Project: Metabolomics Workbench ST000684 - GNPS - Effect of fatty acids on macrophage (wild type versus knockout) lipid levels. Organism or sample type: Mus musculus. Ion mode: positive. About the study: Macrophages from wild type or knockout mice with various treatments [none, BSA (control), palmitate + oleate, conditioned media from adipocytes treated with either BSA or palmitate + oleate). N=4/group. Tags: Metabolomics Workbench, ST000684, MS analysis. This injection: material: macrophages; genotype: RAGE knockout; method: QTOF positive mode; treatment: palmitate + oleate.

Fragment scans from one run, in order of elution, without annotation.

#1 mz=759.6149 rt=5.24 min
m/e  Rel. Int.
701.5587  1000
184.0731  228
574.4932  31
618.5184  26

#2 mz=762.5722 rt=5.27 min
m/e  Rel. Int.
704.5230  1000
762.5710  631
621.5461  190
184.0730  166
603.5338  70
339.2892  25
577.5154  23

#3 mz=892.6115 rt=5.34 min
m/e  Rel. Int.
615.5562  1000
892.6086  409
875.5766  175
329.3274  50

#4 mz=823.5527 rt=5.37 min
m/e  Rel. Int.
823.5550  1000
339.2895  417
624.5041  374
387.2908  285
638.5527  182
736.4401  72
623.5042  66
805.5309  38
764.5123  22
787.5291  18
545.4995  16
313.2531  13
184.0723  12
651.5593  11
705.5319  11
651.5331  10
765.5358  9
344.1961  9

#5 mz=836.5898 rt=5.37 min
m/e  Rel. Int.
778.5394  1000
651.5271  938
650.5206  164
184.0730  133
649.5162  98
576.5097  38
340.2986  21

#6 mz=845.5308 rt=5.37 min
m/e  Rel. Int.
845.5221  1000
507.2486  137
459.2476  85
787.5398  29
787.5764  27
184.0714  21
339.2849  18
409.2567  12
533.5056  11
409.2772  11
646.4892  10
827.4955  10
361.2766  9
785.5203  9
387.2885  8
842.8114  8
785.4531  7
650.5297  7
222.0216  6
489.2421  6

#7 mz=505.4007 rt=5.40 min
m/e  Rel. Int.
505.3988  1000
59.0622  306
470.3764  54
432.4185  40
488.4695  27
117.0340  12
115.0937  8
487.4426  7
58.0705  7

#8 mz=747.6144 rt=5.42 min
m/e  Rel. Int.
689.5597  1000
747.6063  290
184.0729  250

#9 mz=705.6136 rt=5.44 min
m/e  Rel. Int.
184.0732  1000
185.0766  127
124.9996  21

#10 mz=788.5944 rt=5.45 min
m/e  Rel. Int.
730.5394  1000
599.5051  390
184.0736  134
603.5275  53
771.5160  41
313.2753  26

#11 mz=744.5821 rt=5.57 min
m/e  Rel. Int.
308.2936  1000
339.2883  767
184.0722  255
603.5389  126
726.5579  80
726.5349  43
727.5539  42
685.4891  37
603.4417  31
359.2555  29
699.5369  25
353.3584  23
681.5378  20

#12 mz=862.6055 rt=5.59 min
m/e  Rel. Int.
804.5554  1000
862.6033  604
585.5239  372
845.5544  146
184.0721  105
602.5247  54
854.5695  38

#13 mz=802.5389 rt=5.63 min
m/e  Rel. Int.
802.5432  1000
619.4700  118
743.4583  116
617.5714  61
184.0743  25
219.1737  19
597.4802  11
220.1787  10
784.5756  10
799.9833  8
744.5352  7
412.4101  6
785.5388  5

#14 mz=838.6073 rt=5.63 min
m/e  Rel. Int.
780.5554  1000
184.0726  119
653.5450  112
697.5135  72

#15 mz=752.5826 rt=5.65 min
m/e  Rel. Int.
752.5721  1000
567.5558  147
184.0718  138
563.4988  44
569.4588  20
611.5230  11
693.4483  9
693.4254  7
693.5251  7
611.5471  6

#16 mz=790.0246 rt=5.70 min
m/e  Rel. Int.
703.5785  1000
184.0745  726
601.5161  458
605.5496  350
649.5291  94
649.5115  53
773.5725  51
704.5546  37
602.5198  34
703.5225  31
773.5136  26
703.6198  24
124.9988  21

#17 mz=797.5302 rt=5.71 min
m/e  Rel. Int.
459.2485  1000
184.0720  601
339.2900  351
340.2923  148
185.0719  132
341.2916  63
361.2670  54
780.5719  40
656.5261  36

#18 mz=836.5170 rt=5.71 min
m/e  Rel. Int.
651.5292  1000
695.5062  197
778.6138  29
313.2687  24

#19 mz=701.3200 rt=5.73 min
m/e  Rel. Int.
184.0739  1000
642.5344  351
683.6025  145
521.5309  139
264.2672  54
265.3033  45
683.5687  43
560.4893  39
207.0312  32
185.0714  30

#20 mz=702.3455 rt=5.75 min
m/e  Rel. Int.
184.0719  1000
685.5640  280
684.5865  59
250.2521  54
522.5573  30
684.6061  30
561.5148  22

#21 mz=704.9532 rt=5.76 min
m/e  Rel. Int.
184.0728  1000
185.0758  379
686.5687  78
124.9999  72
186.0776  39
86.0976  30
702.3312  27

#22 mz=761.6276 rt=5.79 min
m/e  Rel. Int.
703.5748  1000
184.0729  238
577.5179  237
761.6240  155
576.5063  50

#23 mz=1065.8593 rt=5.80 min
m/e  Rel. Int.
703.5757  1000
725.5556  663
704.5768  260
1065.8444  237
726.5566  162
184.0719  160
666.4811  150
542.4926  40
667.4716  27

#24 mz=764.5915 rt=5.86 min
m/e  Rel. Int.
579.5258  1000
578.5229  221
577.5204  167
706.5400  162
623.5034  96
184.0739  34

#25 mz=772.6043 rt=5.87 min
m/e  Rel. Int.
772.6030  1000
184.0738  177
577.5197  63
631.5306  38
587.5417  19
578.5223  17
195.0028  16
579.5294  8
587.4955  6
287.2353  6
339.2902  5

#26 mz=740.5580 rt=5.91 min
m/e  Rel. Int.
740.5490  1000
599.4962  514
184.0730  190
598.4874  82
597.4872  46
314.2783  26
313.2742  21
315.2815  14

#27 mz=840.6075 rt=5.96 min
m/e  Rel. Int.
840.6108  1000
782.5674  173
184.0738  131
655.5587  78
654.5524  18
755.5399  13
653.5391  12
651.5476  5

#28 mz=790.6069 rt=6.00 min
m/e  Rel. Int.
732.5529  1000
605.5419  164
184.0737  143
649.5182  88
604.5391  38
603.5305  26

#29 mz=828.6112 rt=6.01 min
m/e  Rel. Int.
769.4755  1000
645.4842  812
643.5854  129
184.0733  97
623.5090  58

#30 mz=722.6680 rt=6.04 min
m/e  Rel. Int.
184.0735  1000
361.2737  319
185.0768  314
387.2902  275
362.2446  205
581.4927  182
336.2301  87
186.0777  38
484.2849  29
125.0000  22

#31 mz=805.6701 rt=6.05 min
m/e  Rel. Int.
184.0732  1000
746.4819  151
622.4861  140
747.6028  132
620.5943  43
732.5558  27
803.9944  25
577.5202  25
621.4835  22
782.5730  21

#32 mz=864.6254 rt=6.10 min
m/e  Rel. Int.
806.5698  1000
540.5323  295
679.5672  277
723.5329  151
184.0735  124
522.5256  113
782.5712  102
604.5381  46
846.6358  38
804.5370  22
733.5526  21

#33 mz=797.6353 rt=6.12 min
m/e  Rel. Int.
184.0737  1000
795.0692  25
125.0006  23

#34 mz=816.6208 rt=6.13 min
m/e  Rel. Int.
758.5704  1000
816.6137  290
184.0730  143
627.5364  40
783.5768  26

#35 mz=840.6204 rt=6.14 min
m/e  Rel. Int.
782.5707  1000
655.5574  430
184.0735  123
654.5541  87
653.5511  47

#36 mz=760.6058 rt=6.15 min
m/e  Rel. Int.
184.0728  1000
185.0758  557
186.0775  287
758.1456  107
125.0001  57
619.5263  36
575.5035  27
86.0976  23

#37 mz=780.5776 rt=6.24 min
m/e  Rel. Int.
780.5831  1000
639.5572  405
184.0729  139
591.5305  42
721.4744  24
597.4863  22

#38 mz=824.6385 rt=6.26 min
m/e  Rel. Int.
824.6360  1000
184.0732  141
600.5029  111
639.5546  25
599.5031  18
683.5632  11
723.5151  11
625.5269  7
313.2777  5

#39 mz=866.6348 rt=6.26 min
m/e  Rel. Int.
808.5847  1000
866.6304  469
184.0727  133

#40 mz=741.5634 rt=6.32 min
m/e  Rel. Int.
600.5053  1000
599.5033  263
313.2735  148
314.2772  130
331.2829  22
601.5165  21
203.1786  21

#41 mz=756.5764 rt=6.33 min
m/e  Rel. Int.
615.5568  1000
756.5777  587
329.3280  119
184.0727  47

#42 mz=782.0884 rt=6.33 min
m/e  Rel. Int.
641.5736  1000
184.0735  250
640.5717  26

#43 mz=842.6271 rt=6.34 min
m/e  Rel. Int.
842.6272  1000
784.5865  347
184.0731  170
839.9386  9

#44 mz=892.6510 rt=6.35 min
m/e  Rel. Int.
834.6022  1000
892.6457  850
184.0730  157

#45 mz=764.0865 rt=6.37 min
m/e  Rel. Int.
579.5359  1000
623.5042  153
184.0733  47
578.5244  24

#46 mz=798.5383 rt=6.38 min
m/e  Rel. Int.
613.5540  1000
184.0726  566
385.2760  302
657.5358  202
414.2763  157
599.5032  149
185.0776  68
391.2849  58
740.5020  30
740.5277  28

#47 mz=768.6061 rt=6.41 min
m/e  Rel. Int.
579.5335  1000
627.5247  767
626.5234  148
625.5197  102
751.5497  77
340.2936  53
184.0735  39
339.2899  35
341.2958  30
327.2885  21
580.5392  20

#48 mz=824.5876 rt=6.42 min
m/e  Rel. Int.
184.0728  1000
639.5710  835
766.5779  463
766.5463  403
683.5631  343
625.5224  298
766.6807  117
737.5712  116
683.5368  113
185.0778  64
600.4944  59
735.5850  50
640.5648  41

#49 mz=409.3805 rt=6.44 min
m/e  Rel. Int.
409.3846  1000
150.0251  329
191.1749  293
392.2879  271
149.0205  227
299.2720  161
257.2251  112
109.1036  97
81.0710  94
121.0983  77
149.1287  71
392.2986  69
147.1161  63
271.2432  57
217.1882  51
107.0866  48
241.2135  36
231.2117  35
205.1913  33
167.0359  30
135.1097  20
217.1969  17
205.2045  17
163.1506  15
135.1208  14
119.0830  13

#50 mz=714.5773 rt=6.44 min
m/e  Rel. Int.
696.5762  1000
714.5861  748
534.5253  534
264.2675  410
516.5164  175
552.5375  83
278.2840  56
282.2785  45
599.4924  36
504.5261  25
252.2659  22
504.4942  21

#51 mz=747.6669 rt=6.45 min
m/e  Rel. Int.
385.2739  1000
184.0726  811
364.2598  453
607.5081  312
508.2819  64
185.0757  44
279.2676  34
266.2836  31
730.5140  28
734.5701  25
186.0772  23
